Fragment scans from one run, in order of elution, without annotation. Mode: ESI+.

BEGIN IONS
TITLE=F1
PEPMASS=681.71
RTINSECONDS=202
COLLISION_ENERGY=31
514.21 6
595.94 9
596.93 7
599.58 92
600.63 8
619.09 8
619.99 24
624.02 7
630.82 11
632.21 11
639.80 6
644.08 6
648.98 10
652.36 45
653.31 40
654.83 15
656.25 11
658.62 7
659.38 71
661.13 8
662.23 16
663.14 6
664.61 10
666.82 100
667.64 11
670.40 8
671.34 37
672.05 12
END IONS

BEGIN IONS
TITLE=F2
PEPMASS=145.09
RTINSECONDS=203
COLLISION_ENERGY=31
85.10 100
86.10 6
99.04 5
103.18 4
127.01 52
END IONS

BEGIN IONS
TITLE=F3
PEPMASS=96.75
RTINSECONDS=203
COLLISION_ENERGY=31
55.14 51
68.20 20
69.18 100
79.12 53
END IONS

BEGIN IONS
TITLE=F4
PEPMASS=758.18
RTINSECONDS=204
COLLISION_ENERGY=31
593.27 7
687.74 7
708.07 85
712.40 100
713.77 4
END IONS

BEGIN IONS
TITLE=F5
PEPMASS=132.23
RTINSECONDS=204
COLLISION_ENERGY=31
86.13 100
END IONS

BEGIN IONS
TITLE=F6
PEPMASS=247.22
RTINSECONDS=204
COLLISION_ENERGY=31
144.10 100
203.11 23
229.10 12
END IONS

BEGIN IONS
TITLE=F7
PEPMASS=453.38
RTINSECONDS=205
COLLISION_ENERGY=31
209.21 10
226.23 5
336.29 6
435.38 100
436.37 17
END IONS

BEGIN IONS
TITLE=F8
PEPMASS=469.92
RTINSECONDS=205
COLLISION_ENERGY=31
396.14 100
397.24 12
423.22 23
424.11 4
451.20 8
452.09 22
453.08 7
END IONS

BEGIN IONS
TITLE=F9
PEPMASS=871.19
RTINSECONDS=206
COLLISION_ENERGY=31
518.00 100
595.33 17
635.97 15
644.71 13
665.56 32
685.07 22
701.77 24
708.56 18
747.57 16
753.87 20
754.69 13
783.56 32
788.33 19
789.10 29
795.60 20
799.84 18
801.45 24
809.22 13
820.21 49
820.99 43
824.37 31
825.40 17
842.40 51
846.46 42
847.73 26
850.84 36
851.81 14
855.89 17
END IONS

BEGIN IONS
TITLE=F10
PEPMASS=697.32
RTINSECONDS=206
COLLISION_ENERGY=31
268.16 5
414.15 5
445.14 4
513.24 7
517.97 11
595.53 8
640.51 5
645.00 11
656.47 10
660.04 100
661.39 5
665.39 20
666.08 20
677.24 6
685.18 7
686.11 4
END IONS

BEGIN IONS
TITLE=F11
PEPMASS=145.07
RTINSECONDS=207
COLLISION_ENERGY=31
85.09 100
86.09 6
99.07 4
103.19 5
127.05 53
END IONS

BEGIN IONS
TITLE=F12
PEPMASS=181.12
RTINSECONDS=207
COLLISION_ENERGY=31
133.10 51
134.12 100
135.10 30
END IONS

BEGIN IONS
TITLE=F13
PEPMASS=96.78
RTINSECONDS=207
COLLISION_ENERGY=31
55.19 25
68.23 31
69.15 100
79.18 75
80.19 11
END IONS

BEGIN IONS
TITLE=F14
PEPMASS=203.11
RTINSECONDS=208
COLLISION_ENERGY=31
156.15 27
159.05 100
160.03 8
171.14 5
184.05 16
185.02 32
186.21 5
END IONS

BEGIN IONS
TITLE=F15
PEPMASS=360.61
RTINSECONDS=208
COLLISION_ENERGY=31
203.21 9
218.30 52
221.20 18
241.10 11
244.33 11
275.58 15
276.33 100
288.26 8
289.34 9
298.12 10
299.32 22
300.62 10
301.33 42
302.32 11
303.25 94
311.27 46
312.24 77
313.17 95
314.22 34
316.23 13
317.11 48
328.14 9
331.50 16
332.23 11
341.27 59
342.17 44
343.19 34
344.24 8
END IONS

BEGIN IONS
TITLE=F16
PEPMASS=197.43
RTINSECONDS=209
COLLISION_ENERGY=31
124.00 100
151.07 6
152.15 7
164.19 5
165.13 9
166.25 15
168.11 9
170.22 9
179.15 20
180.16 25
181.21 24
END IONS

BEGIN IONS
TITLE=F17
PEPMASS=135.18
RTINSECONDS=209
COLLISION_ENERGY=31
89.11 100
135.21 36
END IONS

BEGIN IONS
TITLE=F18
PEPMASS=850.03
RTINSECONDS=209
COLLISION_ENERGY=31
631.82 25
665.43 5
674.13 10
709.68 6
723.37 11
724.10 11
742.66 13
746.30 9
752.23 69
760.52 8
770.05 7
775.80 39
779.01 14
779.95 10
783.59 6
785.03 100
786.18 34
791.82 7
805.73 13
809.77 23
828.47 12
829.69 18
831.35 9
832.29 37
833.64 17
834.69 9
837.46 20
839.27 7
END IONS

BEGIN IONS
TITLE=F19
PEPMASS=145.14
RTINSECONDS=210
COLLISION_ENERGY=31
85.09 100
86.12 6
99.11 4
103.07 5
127.05 51
END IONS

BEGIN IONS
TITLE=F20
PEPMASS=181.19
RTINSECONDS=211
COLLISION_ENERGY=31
133.11 62
134.11 100
135.08 29
148.99 6
END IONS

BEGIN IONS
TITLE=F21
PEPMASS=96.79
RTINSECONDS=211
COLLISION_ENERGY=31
55.13 25
67.32 11
69.20 100
79.09 39
END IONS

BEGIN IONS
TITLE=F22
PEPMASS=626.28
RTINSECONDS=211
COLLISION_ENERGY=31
199.10 7
267.19 7
312.12 8
548.46 38
576.69 100
614.59 8
END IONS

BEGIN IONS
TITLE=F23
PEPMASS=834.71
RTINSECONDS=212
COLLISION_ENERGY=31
730.36 10
730.97 100
752.44 4
768.17 9
768.81 9
END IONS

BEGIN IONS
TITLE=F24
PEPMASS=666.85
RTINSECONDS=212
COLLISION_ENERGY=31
548.41 5
645.80 100
648.70 10
653.20 84
END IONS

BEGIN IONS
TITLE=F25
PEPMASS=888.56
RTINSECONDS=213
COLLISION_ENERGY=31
834.33 8
860.57 31
870.63 100
876.42 18
END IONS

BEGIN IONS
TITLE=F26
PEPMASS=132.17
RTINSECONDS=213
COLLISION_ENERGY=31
86.09 100
END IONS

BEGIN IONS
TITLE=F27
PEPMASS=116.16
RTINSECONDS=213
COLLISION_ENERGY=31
70.07 100
84.05 10
END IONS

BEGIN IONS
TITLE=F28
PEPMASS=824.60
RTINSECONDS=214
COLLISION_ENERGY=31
595.91 23
619.50 59
652.54 100
677.50 13
722.06 89
742.75 5
775.26 10
801.43 4
END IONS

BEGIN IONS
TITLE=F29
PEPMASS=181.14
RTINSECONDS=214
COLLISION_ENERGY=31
133.15 63
134.12 100
135.13 23
148.98 9
END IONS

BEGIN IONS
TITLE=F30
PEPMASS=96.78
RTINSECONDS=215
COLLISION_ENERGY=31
55.02 21
69.12 100
79.22 51
END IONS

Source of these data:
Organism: Rattus norvegicus
MS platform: Thermo Q Exactive Orbitrap
Study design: Study of cerebral metabolite pools in rat brain after acute cocaine injection and after withdrawal following repeated cocaine, compared with controls.
Material: brain tissue
Method: positive mode, reversed phase C18-PFP
This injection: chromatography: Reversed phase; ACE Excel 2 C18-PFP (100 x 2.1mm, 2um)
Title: Cocaine administration and withdrawal
Repository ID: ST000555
